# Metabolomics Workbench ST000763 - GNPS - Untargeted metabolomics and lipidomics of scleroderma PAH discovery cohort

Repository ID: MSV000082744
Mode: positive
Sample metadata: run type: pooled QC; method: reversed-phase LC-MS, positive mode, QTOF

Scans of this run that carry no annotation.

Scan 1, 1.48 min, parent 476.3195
MAJOR: [74.099	476.318]
MINOR: [88.112	431.171	431.203	441.309	459.184	459.286	459.341]

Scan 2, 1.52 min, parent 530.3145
MAJOR: [279.224	281.248	389.264	431.210	471.243	471.260	477.386	495.394	513.407]
MINOR: [88.114	104.104	161.136	225.183	233.172	235.200	299.253	477.403	513.226]

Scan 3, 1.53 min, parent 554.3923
MAJOR: [496.339]
MINOR: [104.107	184.074	478.329	554.393]

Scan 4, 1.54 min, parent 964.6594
MAJOR: [518.323	964.657]
MINOR: [459.246	496.341]

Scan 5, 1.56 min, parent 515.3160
MAJOR: [515.313]
MINOR: [100.114	101.109	104.109	162.945	184.074	290.945	295.194	313.274	329.209	330.213	419.182	419.254	431.195	476.771	478.261	478.329	485.777]

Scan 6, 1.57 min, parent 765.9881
MAJOR: [459.248	518.320	765.985]
MINOR: [104.108	519.324]

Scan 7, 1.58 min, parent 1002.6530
MAJOR: [991.668	1002.654]
MINOR: [184.073	459.254	478.327	496.339	497.342	510.354	518.321	519.325	534.296	754.998	992.649	992.679]

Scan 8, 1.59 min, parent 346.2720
MAJOR: [329.009	346.273]
MINOR: [98.983	113.109	115.123	174.993	176.991	194.030	196.040	214.051	251.005	252.999	284.023	284.287	302.032	311.273	329.074	329.246]

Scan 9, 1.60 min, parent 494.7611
MAJOR: [88.115	183.050	229.000	379.109	435.173	436.173	477.217	478.229]
MINOR: [117.013	125.005	165.032	184.039	365.180	375.179	380.107	395.224	432.213	435.288]

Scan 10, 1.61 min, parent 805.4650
MAJOR: [518.321	805.463]
MINOR: [104.109	256.298	257.307	375.262	453.171	459.245	459.267	485.272	496.344	519.323	534.294	544.342	597.294	774.473	774.970	787.440]

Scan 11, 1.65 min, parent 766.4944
MAJOR: [459.248	518.321	519.320	766.484]
MINOR: [104.107	184.073	256.299	421.228	460.249	496.332	520.331	528.320	528.824	534.300	544.327	544.347	583.356	707.351]

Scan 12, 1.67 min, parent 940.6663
MAJOR: [518.320	544.336	940.653]
MINOR: [256.298	459.244	485.260	496.342	519.326	532.337	836.504]

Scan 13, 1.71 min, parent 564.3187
MAJOR: [88.114	564.319]
MINOR: [119.086	133.064	183.039	229.000	247.171	248.173	279.121	339.251	340.254	397.205	413.196	435.168	477.217	529.421	547.268	547.439]

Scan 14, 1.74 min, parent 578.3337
MAJOR: [88.114	578.337]
MINOR: [101.108	102.129	119.088	229.000	379.101	433.171	435.171	437.179	457.208	479.227	491.237	518.248	518.330	520.341	533.290	561.271]

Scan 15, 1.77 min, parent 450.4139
MAJOR: [88.114	450.415]
MINOR: [59.062	321.039	415.317	432.350	433.151	433.199	433.340]

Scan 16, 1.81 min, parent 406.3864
MAJOR: [88.114	406.390]
MINOR: [195.080	208.214	221.152	319.201	323.182	325.270	346.012	388.318	388.340	389.297]

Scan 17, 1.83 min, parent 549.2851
MAJOR: [549.288]
MINOR: [59.063	104.108	119.087	133.065	184.073	185.075	229.005	398.198	435.174	437.194	490.244	531.364	532.277]

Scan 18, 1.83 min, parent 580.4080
MAJOR: [522.354	580.404]
MINOR: [88.113	184.074	504.345	520.297]

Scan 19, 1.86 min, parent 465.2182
MAJOR: [220.126	235.147	237.163	331.146	465.219]
MINOR: [119.086	197.073	213.053	223.146	225.063	259.014	281.110	299.123	313.137	345.203	405.194	430.337	448.350]

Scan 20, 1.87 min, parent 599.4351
MAJOR: [319.194	599.437]
MINOR: [511.355	512.367	526.292]

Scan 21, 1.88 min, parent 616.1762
MAJOR: [616.176]
MINOR: [89.061	133.086	134.091	177.111	178.115	415.252	416.256	417.260	498.148	557.162	599.459]

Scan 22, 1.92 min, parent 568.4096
MAJOR: [510.355]
MINOR: [104.108	184.073	492.344	568.408]

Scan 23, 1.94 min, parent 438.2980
MAJOR: [239.148	266.284	421.351	438.294]
MINOR: [89.062	133.086	155.008	177.111	284.294	319.193	320.202	364.260	375.332	378.232	395.259	403.324	420.285	421.255]

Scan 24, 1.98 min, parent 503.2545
MAJOR: [313.120	447.194	503.255]
MINOR: [83.051	88.112	119.082	171.121	175.016	227.046	228.996	257.050	257.064	283.110	369.188	435.178	485.415	501.754]

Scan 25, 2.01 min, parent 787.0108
MAJOR: [256.300]
MINOR: [257.304	473.262	510.355	532.338]

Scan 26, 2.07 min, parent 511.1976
MAJOR: [455.136	511.199]
MINOR: [104.108	184.072	185.076	493.345]

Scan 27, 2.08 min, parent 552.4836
MAJOR: [455.132	511.198	535.286	552.483]
MINOR: [88.112	119.087	120.090	184.071	496.337	534.222]

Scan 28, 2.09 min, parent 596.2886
MAJOR: [88.113	596.286]
MINOR: [317.194	391.351	417.163	436.358	509.384	511.196	536.253	536.285	542.466	543.483	560.459	560.485	561.432	561.485	578.409	578.485]

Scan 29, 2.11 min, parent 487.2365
MAJOR: [235.110	487.236]
MINOR: [151.053	179.004	217.098	281.070	305.153	431.171	444.245	469.239]

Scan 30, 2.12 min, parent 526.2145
MAJOR: [453.121	509.184]
MINOR: [89.060	133.086	177.113	184.073	185.075	186.078	223.051	279.114	321.024	327.202	335.175	397.060	508.366	509.403	526.213]

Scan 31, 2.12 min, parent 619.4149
MAJOR: [88.113]
MINOR: [89.116	531.271	532.276	617.413]

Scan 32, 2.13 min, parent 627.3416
MAJOR: [97.077	627.342]
MINOR: [133.060	139.125	231.177	269.308	337.219	447.280	480.246	509.282	531.266	553.235	556.443	592.465	610.244	610.276	610.475]

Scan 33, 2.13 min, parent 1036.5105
MAJOR: [531.273	548.299	1036.509]
MINOR: [119.085	307.117	397.198	411.178]

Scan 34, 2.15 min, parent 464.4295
MAJOR: [88.114	171.137	292.300	310.313	446.299	464.430]
MINOR: [57.073	88.075	223.168	303.180	303.239	390.276	401.342	411.323	429.336	429.363	447.159	447.343]

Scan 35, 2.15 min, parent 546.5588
MAJOR: [146.982	341.305	487.280]
MINOR: [86.097]

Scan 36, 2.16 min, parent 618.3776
MAJOR: [88.114	618.377]
MINOR: [531.275	558.440	616.404]

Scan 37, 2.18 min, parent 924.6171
MAJOR: [195.123	377.326	394.353	924.623]
MINOR: [531.277	554.258	864.624]

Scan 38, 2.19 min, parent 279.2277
MAJOR: [98.976	149.022	158.996	159.033	201.046	279.229]
MINOR: [67.057	121.028	128.068	153.074	171.038	173.051	177.044	196.119	205.086	219.018	219.055	219.090]

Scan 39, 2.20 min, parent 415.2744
MAJOR: [295.195]
MINOR: [119.087	313.204	355.216	355.249]

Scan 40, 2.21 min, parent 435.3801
MAJOR: [59.063	229.003	435.379]
MINOR: [102.128	103.083	117.010	147.028	159.020	165.029	183.041	215.083	279.225	377.197	379.114	394.144	399.330	417.342	418.201]

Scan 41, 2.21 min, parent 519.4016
MAJOR: [519.400]
MINOR: [104.106	239.159	268.143	314.271	321.245	343.108	399.182	437.204	459.250	460.253	460.288	465.367	483.375	501.359	501.398	502.216	502.395]

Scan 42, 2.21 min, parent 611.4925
MAJOR: [295.195	551.436]
MINOR: [184.074	280.234	313.207	355.216	524.370	553.254	558.465	576.473	594.488	611.490]

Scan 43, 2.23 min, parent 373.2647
MAJOR: [295.197	373.262]
MINOR: [149.130	165.166	174.999	245.231	246.235	264.238	290.118	302.287	313.219	315.171	338.317	355.208	355.230	355.317	356.186	356.281]

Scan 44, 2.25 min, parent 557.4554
MAJOR: [301.212]
MINOR: [372.227	421.207	429.257	437.206	497.289	522.422]

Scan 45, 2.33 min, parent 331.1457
MAJOR: [220.125	235.148	331.148]
MINOR: [91.053	98.985	149.023	150.029	176.997	205.101	221.098	223.146	225.066	234.138	236.120	237.158	251.145	281.104	314.148]

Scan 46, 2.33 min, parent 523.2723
MAJOR: [403.218	523.271]
MINOR: [59.064	184.073	220.125	235.150	278.189	327.200	327.278	331.147	435.284	463.198	469.400	487.396	487.411	505.347	505.418	505.440]

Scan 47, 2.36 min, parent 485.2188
MAJOR: [305.235	429.160	485.222]
MINOR: [147.018	215.141	223.051	241.062	271.205	279.114	297.122	321.215	327.225	335.178	365.261	365.289	373.096	383.279	468.381]

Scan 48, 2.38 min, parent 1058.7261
MAJOR: [1047.747	1058.721]
MINOR: [104.108	487.281	524.370	525.372	526.377	526.402	527.377	546.352	547.348	548.371	562.326	617.464	997.552	1048.702	1048.743	1055.322]

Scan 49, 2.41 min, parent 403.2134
MAJOR: [403.213]
MINOR: [109.105	129.017	129.058	157.013	185.083	259.151	285.159	301.129	321.208	329.166	343.202	345.213	359.225	361.194	362.236	385.286	385.312]

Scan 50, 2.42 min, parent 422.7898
MAJOR: [321.211	322.215	422.791]
MINOR: [104.108	112.992	162.947	184.074	192.957	240.102	282.165	296.059	323.226	362.241	363.169	381.205	381.228	382.236]

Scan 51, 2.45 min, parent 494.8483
MAJOR: [413.101	441.370	441.386	459.398	477.400	478.186]
MINOR: [59.059	88.116	149.134]

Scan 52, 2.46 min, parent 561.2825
MAJOR: [561.286]
MINOR: [59.063	279.239	281.173	293.253	321.209	321.240	441.160	455.146	501.148	501.269	501.312	502.314	525.483	526.390	543.455	543.480	544.362]

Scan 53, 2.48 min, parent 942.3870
MAJOR: [659.286	659.790	660.289	942.399]
MINOR: [588.341	589.328	589.350	610.326	616.174	637.311	654.343	660.144	678.148	939.406]

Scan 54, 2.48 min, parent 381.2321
MAJOR: [321.211]
MINOR: [322.217]

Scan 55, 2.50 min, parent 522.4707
MAJOR: [88.113	522.472]
MINOR: [104.106	125.002	184.074	184.096	378.106	379.100	379.111	469.396	487.381	487.409	504.235	504.347	504.404	505.244	505.400	505.431]

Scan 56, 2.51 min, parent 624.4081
MAJOR: [59.063	624.412]
MINOR: [88.111	159.123	184.077	273.190	291.197	445.373	465.207	564.339	571.425	571.477	589.409	589.443	589.468	589.493	607.452	607.495]

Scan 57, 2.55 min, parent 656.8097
MAJOR: [581.241	583.248	584.247	637.304	639.308	640.312	656.809]
MINOR: [337.027	393.086	395.090	525.182	526.181	527.186	528.194	582.249	638.308	648.294	654.331]

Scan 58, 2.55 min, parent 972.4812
MAJOR: [637.304	654.332	972.480]
MINOR: [581.240	638.311	655.333]

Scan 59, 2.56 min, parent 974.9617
MAJOR: [637.305	654.335	659.286	974.955]
MINOR: [581.238	638.309	639.316	655.337	660.292	966.443]

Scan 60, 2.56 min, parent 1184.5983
MAJOR: [531.274	1184.599]
MINOR: [119.086	397.202	411.180	548.302	637.308]

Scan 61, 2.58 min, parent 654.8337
MAJOR: [581.242	582.245	637.304	638.308]
MINOR: [337.024	393.085	469.116	525.179	526.182	654.833]

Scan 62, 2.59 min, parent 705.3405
MAJOR: [705.342]
MINOR: [69.047	184.074	571.280	581.247	582.246	620.480	637.303	642.407	642.471	643.291	644.319	645.320	659.259	663.325	664.327	703.086]

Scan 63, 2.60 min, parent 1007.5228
MAJOR: [637.305	654.334	724.409]
MINOR: [88.113	369.297	370.301	371.301	581.240	638.307	655.322	659.284	725.406	947.515	1007.523]

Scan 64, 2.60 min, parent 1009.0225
MAJOR: [637.301	638.311	639.310	655.325	724.414	725.405	726.414	1009.018]
MINOR: [88.112	581.237	582.241	640.324	643.316	654.329	656.334	657.344	659.284	727.418]

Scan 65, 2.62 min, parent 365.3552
MAJOR: [89.061	151.097	152.100	348.318]
MINOR: [90.064	107.070	133.086	134.091	324.185]

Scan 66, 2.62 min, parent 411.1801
MAJOR: [133.065	310.210	411.176]
MINOR: [88.114	134.088	195.126	196.128	197.130	213.094	243.095	261.110	277.113	309.208	310.170	311.159	351.211	394.340	394.362]

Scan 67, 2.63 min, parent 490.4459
MAJOR: [100.113	309.208	310.214	370.236	490.447]
MINOR: [83.083	88.116	369.228	370.268	430.272	430.294	455.345	455.374	472.297	472.343	473.187	473.345	473.367]

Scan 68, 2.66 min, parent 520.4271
MAJOR: [239.161	255.290	433.159	503.228	503.410]
MINOR: [184.074	240.161	251.202	279.109	279.232	304.237	321.031	377.095	391.268	467.391	485.392	503.295	503.321]

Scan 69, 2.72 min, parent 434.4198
MAJOR: [88.114	434.421]
MINOR: [243.287	321.026	333.174	361.179	377.085	378.107	416.358	417.218	417.330]

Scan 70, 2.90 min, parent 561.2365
MAJOR: [561.238]
MINOR: [543.448	543.490	559.464]

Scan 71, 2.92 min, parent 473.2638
MAJOR: [88.113	473.263]
MINOR: [59.063	236.140	306.184	396.346	410.921	413.265	414.270	420.391	438.359	438.432	471.752]

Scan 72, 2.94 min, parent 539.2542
MAJOR: [504.413	522.423	539.258]
MINOR: [107.045	131.083	145.065	159.079	175.013	223.169	231.077	253.120	357.062	392.354	479.210	479.248	483.194	486.416	503.330]

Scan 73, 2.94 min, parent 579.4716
MAJOR: [534.288	543.471	561.489]
MINOR: [59.063	119.087	120.090	123.115	161.132	171.102	185.116	263.197	279.228	393.382	413.809	449.368	463.401	525.466	533.299]

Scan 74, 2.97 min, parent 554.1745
MAJOR: [223.063	355.070	371.100	554.174]
MINOR: [207.032	266.999	281.051	297.082	341.018	419.186	420.189	445.123	519.139	537.148]
